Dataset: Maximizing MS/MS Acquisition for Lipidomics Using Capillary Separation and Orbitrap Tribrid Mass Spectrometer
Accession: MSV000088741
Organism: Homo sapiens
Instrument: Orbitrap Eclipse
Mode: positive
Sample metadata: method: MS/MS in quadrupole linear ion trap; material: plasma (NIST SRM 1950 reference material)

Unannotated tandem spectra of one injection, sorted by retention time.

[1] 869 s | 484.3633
m/z 84.9950;24  89.0410;100  102.1051;41  123.0520;53  133.0771;84  202.1050;38  216.1210;26  284.2420;88  284.7420;31  285.2780;40.

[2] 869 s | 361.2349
m/z 104.9910;23  119.0000;31  121.1090;25  123.1370;22  128.9550;100  133.1010;24  185.0141;48  301.1480;37  319.2190;25  343.2300;32.

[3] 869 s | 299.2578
m/z 56.9631;65  70.9690;23  81.0471;31  83.1110;28  86.0310;100  102.0140;28  123.0920;78  216.0190;24  254.1270;38  282.1120;51.

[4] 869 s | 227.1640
m/z 54.9221;100  56.9400;5  69.0300;7  73.0100;19  83.0551;52  95.0670;4  107.0340;4  121.1551;3  123.1380;4  209.1760;6.

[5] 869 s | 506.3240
m/z 86.0170;8  88.0401;6  104.0930;86  121.0361;9  168.0281;7  184.0630;100  376.4070;6  429.2760;7  446.0380;8  488.3790;20.

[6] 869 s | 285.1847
m/z 57.0300;87  95.0570;42  97.0041;37  99.0240;55  109.0800;34  143.0410;47  144.0320;39  159.8950;48  267.2170;42  268.9680;100.

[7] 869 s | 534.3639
m/z 89.0030;65  133.1230;50  149.0470;44  158.9711;64  221.0141;41  225.1151;69  239.1331;50  239.9890;66  379.3170;100  405.2900;48.

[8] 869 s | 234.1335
m/z 56.9600;100  81.0461;8  91.0360;19  95.0820;15  105.0611;11  109.1370;9  123.0570;11  147.0531;8  179.1250;95  217.1461;8.

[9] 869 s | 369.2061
m/z 72.9550;9  91.0151;8  119.0981;59  149.0011;100  166.9790;83  225.0980;8  281.0901;21  283.0270;6  299.0691;99  327.0270;40.

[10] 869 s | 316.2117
m/z 56.9530;13  81.0860;10  102.1360;43  123.0780;18  158.9811;17  176.0851;29  203.0120;11  204.0350;10  216.0350;100  257.0921;10.

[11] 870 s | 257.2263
m/z 56.9750;89  80.9690;63  95.0230;100  108.0180;90  109.0861;62  147.1880;86  161.0310;51  175.1400;54  201.0231;90  215.1250;51.

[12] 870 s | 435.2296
m/z 56.9320;4  99.0641;8  119.0670;28  123.1460;7  267.0280;52  323.1390;100  375.2560;4  379.1461;100  417.0930;4  417.4501;8.

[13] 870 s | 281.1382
m/z 56.9021;61  69.1000;80  72.9250;47  81.0400;92  83.1141;70  107.0300;52  109.0561;79  135.0121;57  151.0370;47  267.0190;100.

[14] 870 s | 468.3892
m/z 60.0611;2  86.1220;6  104.1441;79  124.9930;1  184.0600;100  257.2320;2  258.1031;3  285.2581;5  391.2300;2  450.3820;14.

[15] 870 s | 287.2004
m/z 56.9580;25  68.9970;45  99.0770;100  111.1000;48  149.1261;27  175.0390;38  213.1960;30  227.0060;25  229.2180;24  269.0940;57.

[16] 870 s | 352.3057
m/z 54.9090;5  57.0030;9  70.9730;9  89.0880;20  99.0831;100  101.0360;5  123.0210;7  133.0580;9  195.1581;14  202.0121;5.

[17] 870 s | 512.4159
m/z 57.0350;20  71.0520;17  89.0181;100  104.0880;40  133.0580;70  176.9950;19  184.0991;41  202.1371;16  327.2300;22  495.2471;30.

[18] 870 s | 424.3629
m/z 59.9841;18  69.0530;9  85.0441;100  95.0531;3  97.0960;6  99.0540;5  109.0640;3  144.1400;5  245.2350;3  263.1960;3.

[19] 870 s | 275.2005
m/z 57.0201;5  84.9941;5  95.0680;9  105.0001;100  108.9871;6  123.0420;5  145.0120;5  173.1830;5  197.1331;54  257.3070;17.

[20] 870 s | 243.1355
m/z 54.9010;98  56.9570;100  81.0560;74  94.9840;59  113.0200;71  123.1500;74  145.0040;59  159.0051;89  187.1450;75  201.1920;85.

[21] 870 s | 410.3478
m/z 56.9670;65  82.9681;53  85.0861;61  89.0330;100  123.0281;25  132.9810;26  177.0741;36  184.2161;22  195.0430;64  229.9290;37.

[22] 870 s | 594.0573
m/z 90.9571;81  130.0750;97  132.9560;96  134.0070;80  284.9970;78  341.6730;82  355.8940;99  370.8281;100  452.7890;78  474.3650;80.

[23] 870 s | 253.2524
m/z 57.0101;84  68.9951;62  81.0271;65  94.9850;100  99.0390;63  109.0620;72  119.0441;57  141.0410;46  197.0580;85  211.0880;46.

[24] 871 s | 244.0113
m/z 54.9110;81  72.9850;23  83.0920;100  84.9290;8  112.0390;8  131.9831;7  159.9301;38  188.1631;7  215.9060;17  226.1680;14.

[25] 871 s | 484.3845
m/z 89.0560;72  102.1080;18  133.0280;62  177.1010;27  184.1450;18  202.1420;24  216.1160;25  284.2310;100  284.7271;22  285.2680;31.

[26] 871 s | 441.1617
m/z 57.0040;7  71.0290;7  88.9950;13  99.1180;100  119.0910;12  133.0851;12  181.0421;7  351.9411;15  352.2570;16  423.1890;8.

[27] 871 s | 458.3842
m/z 70.9400;28  103.0580;29  109.0560;28  121.0820;28  127.1440;100  133.0700;27  153.0191;36  164.9900;25  181.0220;36  199.0880;26.

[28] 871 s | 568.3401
m/z 86.0851;2  87.0960;2  104.1071;2  125.0471;2  184.1100;100  185.0490;24  354.1711;1  551.1940;2.

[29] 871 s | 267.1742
m/z 56.9030;86  68.9830;62  80.9910;59  83.0850;57  95.1030;81  97.0611;61  98.9830;56  123.1180;54  211.0300;64  225.1541;100.

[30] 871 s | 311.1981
m/z 56.8971;12  71.0890;6  73.0161;18  90.9740;20  95.0780;6  109.0770;5  221.1131;68  225.0540;44  238.9870;100  293.2680;9.
